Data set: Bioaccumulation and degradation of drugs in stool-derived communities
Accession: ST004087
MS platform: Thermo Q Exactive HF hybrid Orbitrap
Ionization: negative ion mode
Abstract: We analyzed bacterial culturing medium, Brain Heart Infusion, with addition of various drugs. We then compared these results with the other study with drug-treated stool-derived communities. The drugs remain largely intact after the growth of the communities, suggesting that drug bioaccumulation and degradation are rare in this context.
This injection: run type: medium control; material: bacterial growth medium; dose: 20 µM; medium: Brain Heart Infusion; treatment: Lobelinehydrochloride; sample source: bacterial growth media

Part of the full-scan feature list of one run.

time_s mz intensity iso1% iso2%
71 227.037 1.3e5 - -
71 312.094 1.3e5 - -
72 211.072 1.3e6 - -
72 310.097 3.1e5 - -
72 162.838 2.5e5 - -
72 273.146 2.2e5 - -
72 78.918 4.3e5 - -
72 258.092 3.5e5 - -
73 80.916 1.2e6 - -
73 175.061 6.8e5 10 -
73 326.111 1.7e5 - -
73 229.083 1.4e5 - -
73 213.124 6.9e5 13 -
73 226.120 4.4e5 - -
73 364.152 1.6e5 - -
73 157.011 1.5e5 - -
73 164.035 1.4e5 - -
74 185.056 1.3e5 - -
74 103.003 1.3e6 - -
74 171.946 2.6e5 - -
74 317.948 1.9e5 - -
74 239.077 2.1e5 - -
74 206.013 2.0e5 - -
74 230.970 1.5e5 - -
74 223.072 1.3e5 - -
75 149.045 5.0e5 - -
75 319.945 1.6e5 - -
75 160.051 1.4e5 - -
75 197.012 1.3e5 - -
75 367.004 1.3e5 - -
75 89.027 1.3e5 - -
75 204.041 9.8e5 10 -
75 320.125 5.2e5 19 -
75 113.024 2.9e5 - -
75 354.046 2.5e5 - -
75 228.971 1.6e5 - -
75 241.758 1.5e5 - -
75 389.147 1.4e5 - -
75 185.022 1.4e5 - -
76 102.055 1.2e6 - -
76 299.115 1.2e6 17 -
76 345.121 4.7e5 19 -
76 195.051 3.2e5 - -
76 117.043 2.1e5 - -
76 356.044 1.9e5 - -
76 454.181 1.9e5 - -
76 333.083 1.7e5 - -
76 113.008 1.7e5 - -
76 227.043 2.4e5 - -
76 131.034 2.3e5 - -
76 112.964 1.9e5 - -
77 88.039 1.4e6 - -
77 527.226 1.9e5 37 -
77 307.003 1.4e5 - -
77 227.116 1.3e5 - -
77 309.046 3.0e5 - -
77 259.055 1.9e5 - -
77 327.029 1.8e5 - -
77 339.120 1.7e5 - -
77 568.299 1.7e5 - -
77 379.041 6.1e5 - -
77 381.039 5.8e5 17 -
77 435.188 3.6e5 34 -
77 373.173 3.1e5 - -
77 224.988 3.1e5 - -
77 311.044 2.8e5 - -
77 307.030 2.6e5 - -
77 321.070 1.8e5 - -
77 444.181 1.7e5 - -
77 181.038 1.6e5 - -
78 289.002 8.9e5 9 -
78 287.004 7.3e5 14 -
78 183.113 5.3e5 - -
78 226.986 3.6e5 - -
78 276.120 1.8e5 - -
78 239.140 1.6e5 - -
79 257.114 6.5e5 - -
79 144.923 5.9e5 - -
79 341.191 4.1e5 - -
79 89.038 2.4e5 - -
79 251.023 2.3e5 - -
79 215.067 1.5e5 - -
79 229.976 1.3e5 - -
79 145.050 2.3e5 - -
79 89.009 2.2e5 - -
79 116.996 2.0e5 - -
79 198.038 1.9e5 - -
79 338.136 1.9e5 - -
79 261.109 1.7e5 - -
79 380.146 5.0e5 18 -
79 206.789 3.6e5 - -
79 309.028 3.3e5 - -
79 358.162 3.3e5 - -
79 450.188 1.8e5 - -
79 301.769 1.7e5 57 -
80 314.172 5.9e5 - -
80 182.045 4.8e5 - -
80 394.098 4.7e5 - -
80 331.012 4.4e5 - -
80 396.096 4.3e5 22 -
80 252.737 3.5e5 - -
80 331.655 2.0e5 - -
80 222.765 1.8e5 - -
80 375.605 1.8e5 - -
80 287.705 1.8e5 - -
80 224.763 1.5e5 - -
80 163.006 1.4e5 - -
80 341.054 1.4e5 - -
80 452.087 1.3e5 - -
80 339.056 1.3e5 - -
80 285.976 6.5e5 - -
80 204.051 5.4e5 - -
80 329.014 4.5e5 - -
80 335.110 2.9e5 - -
80 259.094 1.9e5 - -
80 341.016 1.5e5 - -
81 250.057 4.6e5 - -
81 248.741 2.4e5 - -
81 454.084 1.6e5 - -
81 329.658 1.5e5 - -
81 377.603 1.3e5 - -
81 287.014 1.3e5 - -
81 296.686 5.6e5 - -
81 294.689 5.3e5 - -
81 250.739 4.7e5 - -
81 250.091 3.4e5 - -
81 182.824 1.7e5 - -
81 298.684 1.6e5 - -
82 283.978 7.0e5 - -
82 197.093 3.1e5 - -
82 273.109 2.5e5 - -
82 292.691 2.3e5 - -
82 285.708 1.8e5 - -
82 373.607 1.8e5 - -
82 343.014 1.5e5 - -
82 257.024 1.3e5 - -
82 171.041 6.8e5 - -
82 240.028 3.2e5 - -
82 297.028 3.1e5 - -
82 285.065 3.0e5 - -
82 204.791 2.4e5 - -
82 505.167 2.0e5 - -
82 270.017 1.5e5 - -
82 193.017 1.3e5 - -
82 289.012 2.2e5 - -
82 208.786 2.0e5 - -
82 337.004 1.8e5 - -
82 108.045 1.7e5 - -
83 241.002 4.8e5 - -
83 196.061 1.6e5 - -
83 281.998 1.4e5 - -
83 212.977 1.3e5 - -
83 339.002 1.3e5 - -
83 239.004 4.5e5 - -
83 199.108 4.3e5 - -
83 114.019 4.1e5 - -
83 305.014 2.6e5 - -
83 307.012 2.6e5 - -
83 507.165 1.7e5 - -
83 283.996 1.5e5 - -
83 292.013 1.4e5 - -
84 243.099 1.2e6 10 -
84 133.023 1.1e6 - -
84 61.987 7.0e5 - -
84 477.199 4.1e5 - -
84 133.055 3.3e5 - -
84 202.018 3.3e5 - -
84 142.050 3.2e5 - -
84 489.200 2.8e5 35 -
84 273.071 2.3e5 - -
84 383.146 2.0e5 - -
84 290.015 1.4e5 - -
84 178.815 1.4e5 - -
84 361.013 1.3e5 - -
84 219.077 7.8e5 - -
84 113.035 7.3e5 - -
84 475.183 5.3e5 21 -
84 133.056 4.0e5 - -
84 385.173 3.5e5 - -
84 387.189 3.4e5 - -
84 252.948 3.3e5 - -
84 181.098 3.1e5 - -
84 356.146 3.0e5 - -
84 269.115 2.5e5 - -
84 511.183 2.3e5 - -
84 157.061 2.1e5 - -
84 133.059 2.0e5 - -
84 406.162 2.0e5 - -
84 226.085 1.9e5 - -
84 248.078 1.9e5 - -
84 353.024 1.3e5 - -
85 451.184 1.1e6 25 -
85 453.200 7.9e5 21 -
85 293.136 5.5e5 12 -
85 222.974 4.5e5 - -
85 436.184 3.0e5 - -
85 325.013 2.9e5 - -
85 426.244 2.5e5 - -
85 165.066 2.2e5 - -
85 293.076 2.2e5 - -
85 227.044 2.0e5 - -
85 438.200 1.5e5 - -
85 287.033 1.4e5 - -
85 432.163 2.5e5 - -
85 316.151 2.3e5 - -
85 361.162 2.1e5 - -
85 421.173 2.0e5 - -
85 132.619 1.4e5 - -
85 133.482 1.3e5 - -
85 474.246 1.3e5 - -
85 487.184 3.2e5 - -
85 338.109 2.7e5 - -
85 430.147 2.5e5 - -
85 271.094 1.3e5 - -
86 267.109 5.1e5 - -
86 111.008 1.3e5 - -
86 314.115 1.1e6 28 -
86 382.162 5.9e5 17 -
86 167.001 3.7e5 - -
86 270.099 3.1e5 - -
86 359.146 2.9e5 - -
86 395.146 1.9e5 - -
86 287.994 1.6e5 - -
86 418.162 1.5e5 - -
86 336.130 1.5e5 - -
86 289.091 1.3e5 - -
87 262.039 3.8e5 - -
87 313.141 3.4e5 - -
87 290.125 2.9e5 - -
87 303.083 2.4e5 - -
87 225.067 2.4e5 - -
87 71.013 2.3e5 - -
87 257.078 1.9e5 - -
87 293.055 1.7e5 - -
87 198.077 1.7e5 - -
87 384.178 1.6e5 - -
87 271.021 1.6e5 - -
87 306.120 1.5e5 - -
87 361.126 1.5e5 - -
87 391.136 1.5e5 - -
87 448.173 1.5e5 - -
87 201.088 4.7e5 - -
87 367.162 3.3e5 - -
87 225.024 2.2e5 - -
87 215.973 2.1e5 - -
87 358.199 1.8e5 - -
87 126.066 1.5e5 - -
87 92.006 1.4e5 - -
87 159.046 6.0e5 - -
87 182.057 2.0e5 - -
87 96.008 1.9e5 - -
87 344.146 1.5e5 - -
87 270.059 1.4e5 - -
88 332.021 2.6e5 - -
88 246.065 2.3e5 - -
88 388.188 2.2e5 34 -
88 158.050 1.5e5 - -
88 303.027 1.3e5 - -
88 411.225 6.4e5 26 -
88 218.026 2.2e5 - -
88 408.145 1.9e5 - -
88 275.095 1.8e5 - -
88 205.009 1.3e5 - -
88 301.997 1.2e5 - -
89 125.046 8.5e5 - -
89 213.088 2.0e5 - -
89 444.145 1.3e5 - -
89 246.088 4.5e5 - -
89 410.160 2.5e5 - -
89 339.123 2.3e5 - -
89 156.074 1.8e5 - -
89 321.018 1.7e5 - -
90 263.071 1.1e6 12 -
90 182.996 5.2e5 - -
90 133.056 4.2e5 - -
90 203.082 2.3e5 - -
90 311.169 1.5e5 - -
90 188.998 1.3e5 - -
90 168.102 1.3e5 - -
90 255.099 1.3e5 - -
90 248.033 6.2e5 - -
90 346.115 5.4e5 - -
90 247.044 3.6e5 - -
90 369.130 3.1e5 - -
90 176.082 2.8e5 - -
90 296.042 1.5e5 - -
91 316.107 5.4e5 - -
91 326.049 4.2e5 - -
91 258.062 4.0e5 - -
91 250.030 2.0e5 - -
91 454.183 5.1e5 20 -
91 232.975 2.1e5 - -
91 300.073 1.9e5 - -
91 256.838 1.8e5 - -
91 133.059 1.6e5 - -
91 305.216 1.5e5 - -
92 152.035 3.0e5 - -
92 333.083 2.4e5 - -
92 132.867 1.6e5 - -
92 183.041 1.6e5 - -
92 274.130 1.4e5 - -
92 398.194 2.0e5 - -
92 245.045 1.9e5 - -
92 196.072 5.6e5 9 -
92 152.996 1.4e5 - -
93 133.023 7.3e5 - -
93 248.024 4.5e5 - -
93 270.066 4.0e5 - -
93 310.120 4.0e5 26 -
93 199.061 2.6e5 - -
93 277.184 2.3e5 - -
93 179.034 2.0e5 - -
93 291.200 1.9e5 - -
93 232.939 1.7e5 - -
94 133.079 6.5e5 - -
94 133.046 5.5e5 - -
94 113.006 3.2e5 - -
94 224.104 2.6e5 - -
94 229.037 1.4e5 - -
94 424.176 6.6e5 - -
94 264.088 1.7e5 - -
94 209.066 1.6e5 - -
94 87.022 1.4e5 - -
95 376.181 3.4e5 - -
95 500.225 2.0e5 - -
95 457.231 1.9e5 - -
95 430.220 1.8e5 - -
95 460.230 1.7e5 - -
95 189.033 1.1e6 - -
95 215.103 8.5e5 - -
95 133.021 6.1e5 - -
95 214.108 3.3e5 - -
95 184.043 3.1e5 - -
95 165.019 2.0e5 - -
95 431.161 1.5e5 - -
95 362.092 1.5e5 - -
95 80.964 1.4e5 - -
95 270.110 1.4e5 - -
95 88.011 2.4e5 - -
95 357.079 1.7e5 - -
96 321.109 3.7e5 - -
96 470.160 3.1e5 30 -
96 302.092 2.3e5 - -
96 381.116 1.6e5 - -
96 236.056 6.6e5 - -
96 478.186 2.9e5 - -
96 187.022 2.4e5 - -
96 522.177 1.7e5 - -
96 348.076 1.7e5 - -
96 437.241 1.6e5 - -
96 155.046 1.4e5 - -
96 155.011 1.3e5 - -
97 128.071 4.2e5 - -
97 191.001 3.3e5 - -
97 181.017 3.1e5 - -
97 261.079 3.0e5 - -
97 314.136 2.1e5 - -
97 172.061 1.1e6 14 -
97 177.022 1.1e6 - -
97 247.063 8.5e5 - -
97 188.056 7.6e5 - -
97 218.960 7.1e5 - -
97 222.063 4.3e5 - -
97 440.166 3.8e5 - -
97 414.188 3.7e5 - -
97 197.042 3.7e5 - -
97 249.043 3.6e5 - -
97 127.000 3.5e5 - -
97 253.093 3.0e5 - -
97 172.020 2.1e5 - -
97 80.964 2.0e5 - -
97 263.104 2.0e5 - -
97 73.029 1.9e5 - -
97 286.062 1.6e5 - -
97 379.118 1.5e5 - -
97 345.130 1.4e5 - -
97 145.031 1.3e5 - -
97 133.611 1.3e5 - -
97 254.089 9.8e5 - -
97 129.019 6.5e5 - -
97 239.077 6.3e5 - -
97 393.134 6.2e5 27 -
97 362.149 5.8e5 26 38
97 170.023 4.1e5 - -
97 233.028 4.1e5 - -
97 389.168 3.0e5 - -
97 189.040 2.6e5 - -
97 246.067 2.4e5 - -
97 147.026 2.0e5 - -
97 183.077 1.5e5 - -
97 139.006 1.3e5 - -
98 101.024 7.8e5 - -
98 268.105 5.6e5 - -
98 180.052 4.9e5 - -
98 446.215 2.5e5 - -
98 347.146 1.9e5 - -
98 217.054 1.8e5 - -
98 461.087 1.6e5 - -
98 419.150 1.6e5 - -
98 277.096 1.1e6 18 34
